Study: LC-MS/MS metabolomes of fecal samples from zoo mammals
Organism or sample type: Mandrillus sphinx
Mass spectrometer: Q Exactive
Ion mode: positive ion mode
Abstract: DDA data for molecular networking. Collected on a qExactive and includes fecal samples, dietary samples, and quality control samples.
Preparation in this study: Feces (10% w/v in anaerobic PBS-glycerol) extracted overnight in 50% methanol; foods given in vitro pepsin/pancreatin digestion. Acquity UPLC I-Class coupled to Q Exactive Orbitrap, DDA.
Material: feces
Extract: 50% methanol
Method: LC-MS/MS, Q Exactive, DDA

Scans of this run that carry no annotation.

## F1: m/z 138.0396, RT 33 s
mz,intensity
133.0345,100
84.9597,61
115.0239,34
56.9651,22
84.0807,11
103.0238,8
102.9703,8
100.0242,8
102.0218,5
119.0191,4
134.0360,4
138.0403,3

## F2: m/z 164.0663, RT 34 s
mz,intensity
135.0317,100
100.0242,43
153.0422,37
118.0348,16
105.0215,13
82.0137,8
136.0350,7
123.0317,6
133.0160,4
146.0297,4
133.0342,4
123.0402,3
107.0007,3
158.0477,3

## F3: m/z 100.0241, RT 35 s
mz,intensity
100.0243,100
80.9478,58
82.9447,45
82.0140,19
58.9982,6
77.0083,4
87.8739,4
50.0333,3

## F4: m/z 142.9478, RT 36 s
mz,intensity
124.9374,100
142.9480,71
82.9448,62

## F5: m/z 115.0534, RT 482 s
mz,intensity
58.0654,100
87.0916,67
56.0498,13

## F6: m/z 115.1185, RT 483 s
mz,intensity
58.0654,100
87.0916,64
56.0498,12

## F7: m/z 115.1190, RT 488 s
mz,intensity
58.0654,100
87.0916,64
56.0498,13

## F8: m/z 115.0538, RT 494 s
mz,intensity
58.0654,100
87.0916,67
56.0498,13

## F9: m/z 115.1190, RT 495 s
mz,intensity
58.0654,100
87.0916,62
56.0498,12

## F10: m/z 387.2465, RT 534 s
mz,intensity
387.2470,100
345.2369,24
346.2422,7
62.9820,3
50.0117,3

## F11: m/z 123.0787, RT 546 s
mz,intensity
82.0525,100
123.0803,6
81.0446,5

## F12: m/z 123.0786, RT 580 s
mz,intensity
82.0525,100
123.0788,5
81.0447,3

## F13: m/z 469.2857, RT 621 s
mz,intensity
401.2997,100
427.3154,72
428.3188,34

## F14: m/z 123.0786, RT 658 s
mz,intensity
82.0525,100
81.0449,5
123.0802,4

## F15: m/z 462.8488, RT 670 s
mz,intensity
90.9766,100
158.9638,49
122.9242,11
138.0084,6

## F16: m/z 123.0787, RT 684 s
mz,intensity
82.0525,100
81.0447,6
123.0801,4

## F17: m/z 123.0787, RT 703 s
mz,intensity
82.0525,100
123.0799,6
81.0447,5

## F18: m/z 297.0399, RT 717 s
mz,intensity
215.0110,100
113.0708,74
233.0216,56
171.0213,49
187.0162,36
189.0319,30
228.0195,27
256.0375,14
274.0247,14
205.0268,10
212.0477,9
230.0353,5
201.0718,4
85.0760,3
251.0353,3
228.0420,3
229.0271,3

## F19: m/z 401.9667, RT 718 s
mz,intensity
215.0112,100
233.0219,61
113.0709,27
171.0215,22
189.0322,17
187.0177,12
256.0384,12
264.8734,9
205.0271,7
283.2634,4
213.0157,3
212.0479,3

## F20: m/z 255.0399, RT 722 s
mz,intensity
170.0245,100
214.0132,30
232.0246,28
188.0350,25
186.0193,18
211.0510,9
113.0709,6
255.0403,6
204.0299,5
191.0121,5

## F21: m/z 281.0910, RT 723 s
mz,intensity
217.0491,100
199.0386,46
84.9595,19
240.0650,12
235.0596,11
189.0542,3

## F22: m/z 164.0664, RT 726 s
mz,intensity
100.0243,100
115.0866,51
82.0137,40
118.0348,27
149.0121,22
131.0015,16
123.0401,14
132.0493,8
141.0517,6
121.9576,6
56.9651,4

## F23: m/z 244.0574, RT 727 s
mz,intensity
178.9596,100
221.0423,42
114.9563,39
88.9525,28
132.9668,27
203.0318,20
201.9756,19
180.9549,17
196.9701,13
239.0524,7
244.0582,7
160.9491,6
106.9632,6
116.9717,6
116.9517,6
180.9836,6
226.2160,4
203.0692,3
179.9633,3
193.0477,3

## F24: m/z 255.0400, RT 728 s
mz,intensity
170.0245,100
214.0137,30
232.0249,27
188.0351,24
186.0195,19
113.0708,10
211.0511,7
255.0411,6
204.0304,5
212.9770,4
230.9873,4
149.0117,4
209.0529,3

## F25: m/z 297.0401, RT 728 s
mz,intensity
201.0717,100
113.0708,73
228.0193,50
215.0108,27
232.9275,22
274.0249,22
214.9736,21
170.0246,20
171.0210,17
233.0213,16
214.0151,14
232.9841,14
232.0252,14
250.9382,13
224.0876,11
187.0161,11
219.0824,10
230.0351,9
183.0608,8
189.0317,8
173.0767,7
233.8989,6
188.0352,6
229.0271,6
99.0551,5
251.0355,5
191.0880,5
186.0060,5

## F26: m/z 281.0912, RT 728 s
mz,intensity
217.0492,100
199.0386,43
84.9595,19
240.0650,14
235.0596,10
189.0544,3
102.9701,3

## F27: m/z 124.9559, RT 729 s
mz,intensity
81.0143,100
90.0196,75
60.9579,43
72.0091,14
83.0602,11
99.0247,6
102.0217,5

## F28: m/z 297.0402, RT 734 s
mz,intensity
113.0708,100
201.0718,91
228.0193,64
215.0109,61
171.0212,34
233.0213,32
214.9736,31
274.0244,30
187.0160,24
232.9845,22
189.0316,15
170.0248,12
224.0883,11
219.0819,10
230.0350,9
173.0773,9
229.0269,8
256.0366,8
232.9275,7
251.0351,6
183.0605,6
186.0085,6
214.0155,6
183.9933,5
205.0270,5
212.0479,5
232.0249,5
99.0552,4

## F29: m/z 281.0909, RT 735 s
mz,intensity
217.0493,100
199.0388,38
84.9596,17
240.0653,12
235.0599,10

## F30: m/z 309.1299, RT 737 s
mz,intensity
220.9057,100
309.1313,69
221.9056,39
202.8950,30
238.9167,17
243.9223,13
113.0708,13
203.8957,11
222.9045,10
244.9228,5
137.0681,5
239.9179,5
225.9110,4
115.0864,4
220.8856,3
210.9205,3
246.0305,3
228.0185,3
